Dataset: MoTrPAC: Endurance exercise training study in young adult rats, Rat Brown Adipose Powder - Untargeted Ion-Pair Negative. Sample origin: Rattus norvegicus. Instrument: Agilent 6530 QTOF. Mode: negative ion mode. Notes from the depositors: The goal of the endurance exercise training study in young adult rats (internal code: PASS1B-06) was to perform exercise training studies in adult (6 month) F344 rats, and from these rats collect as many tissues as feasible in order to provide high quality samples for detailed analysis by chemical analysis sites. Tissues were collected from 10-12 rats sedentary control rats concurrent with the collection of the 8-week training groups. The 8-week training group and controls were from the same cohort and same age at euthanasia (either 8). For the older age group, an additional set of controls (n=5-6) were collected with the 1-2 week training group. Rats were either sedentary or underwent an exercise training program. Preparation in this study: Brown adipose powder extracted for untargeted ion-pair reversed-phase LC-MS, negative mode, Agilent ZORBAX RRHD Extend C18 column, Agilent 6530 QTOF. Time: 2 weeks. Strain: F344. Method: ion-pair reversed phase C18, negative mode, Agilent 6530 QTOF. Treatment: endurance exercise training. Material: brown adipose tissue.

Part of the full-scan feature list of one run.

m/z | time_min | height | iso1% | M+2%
800.582 | 15.68 | 2.7e3 | 53 | -
458.169 | 15.68 | 2.4e3 | - | -
1166.179 | 15.68 | 2.3e3 | - | -
1142.122 | 15.68 | 2.2e3 | 34 | -
935.226 | 15.68 | 2.1e3 | - | -
656.832 | 15.69 | 9.7e3 | - | -
443.239 | 15.69 | 8.9e3 | 27 | -
461.144 | 15.69 | 8.3e3 | 22 | 33
680.296 | 15.69 | 5.4e3 | - | -
609.527 | 15.69 | 3.9e3 | 45 | -
567.342 | 15.69 | 3.3e3 | - | -
528.218 | 15.69 | 2.8e3 | - | -
531.191 | 15.69 | 2.7e3 | - | -
765.275 | 15.69 | 2.7e3 | - | -
850.251 | 15.69 | 2.2e3 | - | -
571.854 | 15.71 | 1.1e4 | - | -
401.899 | 15.71 | 8.7e3 | - | -
996.742 | 15.71 | 7.3e3 | - | -
494.299 | 15.71 | 4.7e3 | - | -
316.921 | 15.71 | 3.5e3 | - | -
416.284 | 15.71 | 3.1e3 | - | -
665.094 | 15.71 | 2.4e3 | - | -
566.102 | 15.71 | 2.2e3 | - | -
486.876 | 15.73 | 1.1e4 | - | -
1166.696 | 15.73 | 5.5e3 | - | -
410.162 | 15.73 | 3.2e3 | - | -
1038.019 | 15.73 | 2.4e3 | - | -
626.349 | 15.74 | 3.2e3 | - | -
802.594 | 15.74 | 3.1e3 | 55 | -
820.222 | 15.74 | 3.1e3 | 24 | -
905.198 | 15.74 | 2.8e3 | 27 | -
387.287 | 15.74 | 2.7e3 | - | -
550.331 | 15.74 | 2.4e3 | - | -
543.341 | 15.76 | 1.1e4 | 26 | -
565.288 | 15.76 | 8.8e3 | - | -
414.226 | 15.76 | 6.9e3 | 28 | -
540.367 | 15.76 | 5.4e3 | 30 | -
650.264 | 15.76 | 4.3e3 | - | -
735.242 | 15.76 | 3.9e3 | - | -
384.312 | 15.76 | 3.4e3 | 36 | -
802.597 | 15.76 | 2.6e3 | 66 | -
411.252 | 15.78 | 5.7e3 | 23 | -
852.611 | 15.78 | 5.5e3 | 50 | -
706.314 | 15.78 | 3.2e3 | 37 | -
805.440 | 15.78 | 3.0e3 | 50 | -
1003.671 | 15.78 | 2.9e3 | 51 | -
450.299 | 15.78 | 2.7e3 | - | -
1088.649 | 15.78 | 2.2e3 | - | -
1095.216 | 15.79 | 1.1e4 | 35 | 17
667.356 | 15.79 | 8.2e3 | 35 | 9
1193.692 | 15.79 | 7.9e3 | 79 | 25
664.381 | 15.79 | 6.2e3 | 45 | -
508.339 | 15.79 | 2.6e3 | - | -
1180.194 | 15.81 | 8.0e3 | 45 | 13
834.530 | 15.81 | 2.4e3 | - | -
1051.517 | 15.83 | 2.2e3 | 55 | -
389.308 | 15.84 | 9.3e3 | - | -
974.384 | 15.84 | 6.2e3 | 46 | 20
613.338 | 15.84 | 2.7e3 | - | -
1059.360 | 15.86 | 3.1e3 | 52 | -
596.356 | 15.86 | 2.2e3 | - | -
741.809 | 15.88 | 9.9e3 | - | -
826.786 | 15.88 | 9.4e3 | - | -
602.348 | 15.88 | 9.3e3 | 48 | -
911.765 | 15.88 | 7.9e3 | - | -
610.373 | 15.88 | 5.1e3 | - | -
611.372 | 15.88 | 3.7e3 | 35 | -
231.944 | 15.88 | 3.5e3 | - | -
868.063 | 15.88 | 2.5e3 | - | -
570.355 | 15.88 | 2.1e3 | - | -
715.415 | 15.89 | 8.0e3 | 37 | 15
1081.718 | 15.89 | 5.9e3 | - | -
755.446 | 15.89 | 3.2e3 | 43 | -
481.124 | 15.89 | 2.6e3 | - | -
712.438 | 15.89 | 2.5e3 | 48 | -
250.145 | 15.91 | 4.2e3 | - | -
1054.348 | 15.91 | 4.1e3 | 59 | 24
744.287 | 15.93 | 7.0e3 | 40 | -
829.265 | 15.93 | 6.2e3 | 25 | -
390.226 | 15.93 | 5.4e3 | 31 | -
387.251 | 15.93 | 4.9e3 | 27 | -
914.243 | 15.93 | 4.3e3 | 43 | -
999.219 | 15.93 | 3.5e3 | - | -
489.355 | 15.93 | 3.2e3 | 47 | -
1084.195 | 15.93 | 2.9e3 | - | -
571.351 | 15.93 | 2.6e3 | - | -
161.093 | 15.93 | 2.3e3 | - | -
905.197 | 15.94 | 1.0e4 | - | -
990.175 | 15.94 | 7.1e3 | - | -
970.670 | 15.94 | 5.1e3 | 58 | -
486.380 | 15.94 | 4.9e3 | 39 | -
1075.149 | 15.94 | 4.6e3 | - | -
1068.584 | 15.94 | 3.7e3 | - | -
1173.627 | 15.96 | 7.0e3 | 53 | 23
828.612 | 15.96 | 5.9e3 | 57 | -
983.608 | 15.96 | 5.0e3 | 59 | -
1075.713 | 15.96 | 4.7e3 | 62 | 25
647.293 | 15.96 | 4.0e3 | - | -
500.264 | 15.96 | 3.6e3 | 43 | -
437.268 | 15.98 | 6.3e3 | 34 | -
